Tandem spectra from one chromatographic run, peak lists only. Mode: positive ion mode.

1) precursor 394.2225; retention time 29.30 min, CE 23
202.066 100
228.971 66
97.054 64
210.259 53
219.009 51
228.937 51
293.936 50

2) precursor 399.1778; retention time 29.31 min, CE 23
399.177 100
203.085 11
228.970 4
202.066 3
239.948 2
364.314 2
205.974 2
228.958 2
174.207 2
108.853 2

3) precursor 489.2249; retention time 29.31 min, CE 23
489.225 100
202.089 9
228.969 7
379.112 6
394.730 5
420.023 5
347.395 5
81.927 5
231.018 5
101.081 5

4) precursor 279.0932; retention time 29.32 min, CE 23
279.093 100
202.089 9
228.970 7

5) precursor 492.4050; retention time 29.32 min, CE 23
202.089 100
490.201 65
157.802 58
228.968 52
401.845 50
75.034 49
65.966 46
207.997 45

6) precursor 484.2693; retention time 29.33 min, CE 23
484.275 100
228.963 77
314.190 51
73.946 48
68.057 47
298.088 47
314.330 45
193.800 44
174.032 44
177.122 44

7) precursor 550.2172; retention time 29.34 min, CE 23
271.549 100
337.762 99
74.464 94
98.340 90
66.594 87
121.274 86
130.807 84
232.546 81
137.376 81
59.519 76

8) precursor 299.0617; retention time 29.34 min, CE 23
203.085 100
225.128 39
299.061 29
178.069 25
89.931 20

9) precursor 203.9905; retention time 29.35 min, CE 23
203.990 100
202.089 23
88.978 11
116.866 11

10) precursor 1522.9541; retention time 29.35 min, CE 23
228.968 100
1351.393 85
493.960 76
770.994 75
1263.518 72
163.483 67
515.098 65

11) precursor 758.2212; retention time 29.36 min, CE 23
299.061 100
429.089 64
503.107 51
355.070 38
415.037 36
281.051 34
359.028 31
239.095 17
221.085 16
225.044 9

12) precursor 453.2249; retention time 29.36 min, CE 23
453.226 100
228.966 37
370.428 30
90.112 30
58.041 30

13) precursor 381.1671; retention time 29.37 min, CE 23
381.167 100
202.066 10
154.922 5
213.828 5
187.191 5

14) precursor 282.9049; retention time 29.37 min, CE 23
228.962 100
84.133 72
132.635 68
61.538 65
82.187 64
50.794 64
173.384 62
60.748 61
102.518 61
66.328 60

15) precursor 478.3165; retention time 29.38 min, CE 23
228.973 100
228.960 73
178.136 61
248.955 57
102.136 47
101.880 47

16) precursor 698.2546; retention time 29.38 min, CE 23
228.965 100
444.266 78
216.230 61
279.980 60
277.186 58

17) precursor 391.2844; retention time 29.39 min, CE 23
228.964 100
88.978 60
168.818 57
54.010 56
223.125 53
263.183 51
50.016 50
89.999 48

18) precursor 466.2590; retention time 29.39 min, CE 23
228.968 100
400.435 62
441.947 62
323.761 57
135.953 56
208.038 55
235.022 52
158.868 51
53.929 51
98.964 49

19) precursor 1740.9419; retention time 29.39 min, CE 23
202.089 100
199.283 74
248.751 72
1480.059 62
201.489 60
167.869 59

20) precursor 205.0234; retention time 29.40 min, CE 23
205.023 100
202.089 15
88.978 9
177.164 9
191.912 8
106.043 7

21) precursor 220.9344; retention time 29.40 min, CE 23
90.977 100
128.900 25
93.010 24

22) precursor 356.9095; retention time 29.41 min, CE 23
156.032 100
166.840 100
54.048 89
290.039 86

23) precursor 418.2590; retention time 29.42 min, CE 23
228.963 100
196.945 85
103.026 77
54.945 74
156.141 73
242.270 72
59.983 69

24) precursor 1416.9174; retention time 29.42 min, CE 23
1176.859 100
1254.970 99
228.963 96
605.435 85
227.927 85
430.376 85
609.577 83
425.666 81
166.149 76

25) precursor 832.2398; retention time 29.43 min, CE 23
355.070 100
299.061 27
281.052 21
221.085 14
359.031 14
415.038 13
239.095 10
604.156 10
145.169 9
222.869 9

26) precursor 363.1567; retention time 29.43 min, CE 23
363.157 100
233.055 20
64.910 15
216.274 14

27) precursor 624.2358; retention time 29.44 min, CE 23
228.966 100
230.970 48
324.173 48
339.366 47
159.007 47
519.459 46
620.178 44
564.637 42

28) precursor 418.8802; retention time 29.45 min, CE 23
228.965 100
335.766 19
161.809 17
350.891 17
110.048 17
101.079 15
129.075 15
166.160 14

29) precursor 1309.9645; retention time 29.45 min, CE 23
202.078 100
228.967 35
885.564 31
166.938 29
773.657 29
1115.198 28
379.461 27
320.725 27
218.797 26
375.907 25

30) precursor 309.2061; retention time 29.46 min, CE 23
202.078 100
228.961 64
228.976 29
149.848 16
101.052 15
166.953 15
180.088 14
203.082 14
52.997 14
107.980 14

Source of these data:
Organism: Homo sapiens
MS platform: Thermo Orbitrap Exploris 240
Preparation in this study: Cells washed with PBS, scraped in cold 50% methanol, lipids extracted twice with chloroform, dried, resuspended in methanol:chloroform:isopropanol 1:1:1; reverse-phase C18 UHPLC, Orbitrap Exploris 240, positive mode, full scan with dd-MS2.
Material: cultured fibroblast cells
Time: 24 hours post infection
Treatment: mock infection
Strain: HFF-hTERT fibroblasts
This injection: sample source: Primary human fibroblast cells (HFF)
Study: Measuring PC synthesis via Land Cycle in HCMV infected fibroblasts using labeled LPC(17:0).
